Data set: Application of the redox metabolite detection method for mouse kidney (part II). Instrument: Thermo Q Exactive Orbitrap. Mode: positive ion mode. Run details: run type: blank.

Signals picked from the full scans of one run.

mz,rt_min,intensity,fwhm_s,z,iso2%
74.096,2.36,1.5e7,19,-,-
135.101,2.36,7.7e5,265,-,-
192.138,2.36,1.6e5,121,-,-
183.138,2.36,4.5e4,156,-,-
284.149,2.36,4.0e4,34,-,-
172.181,2.39,5.5e4,46,-,-
115.095,2.39,4.1e4,108,-,-
344.227,2.39,4.0e4,13,-,-
825.772,2.39,4.0e4,91,-,-
577.413,2.39,3.5e4,22,-,-
201.160,2.41,4.2e4,124,-,-
364.342,2.41,4.0e4,81,-,-
140.082,2.41,3.5e4,13,-,-
211.180,2.44,2.6e5,99,-,-
280.104,2.44,3.9e4,486,-,-
239.148,2.46,1.6e5,6,-,-
256.175,2.46,9.2e4,10,-,-
165.113,2.46,5.6e4,141,-,-
187.144,2.46,3.5e4,15,-,-
212.149,2.49,3.8e4,16,-,-
342.170,2.51,4.0e4,85,-,-
202.144,2.51,3.6e4,9,-,-
274.910,2.54,4.7e4,171,-,-
170.129,2.56,3.9e4,18,-,-
202.921,2.59,3.9e4,31,-,-
74.096,2.61,1.2e7,8,-,-
476.198,2.64,3.5e4,24,-,-
862.784,2.71,4.0e4,21,-,-
153.127,2.74,4.3e4,519,-,-
169.086,2.74,3.4e4,70,-,-
184.920,2.79,3.6e4,33,-,-
74.094,2.81,7.7e4,12,-,-
185.117,2.81,3.9e4,220,-,-
189.148,2.81,3.7e4,70,-,-
280.162,2.81,3.5e4,21,-,-
316.284,2.84,3.5e4,10,-,-
234.134,2.84,3.4e4,40,-,-
74.096,2.86,1.1e7,13,-,-
221.153,2.86,4.1e4,99,-,-
359.196,2.86,4.0e4,376,-,-
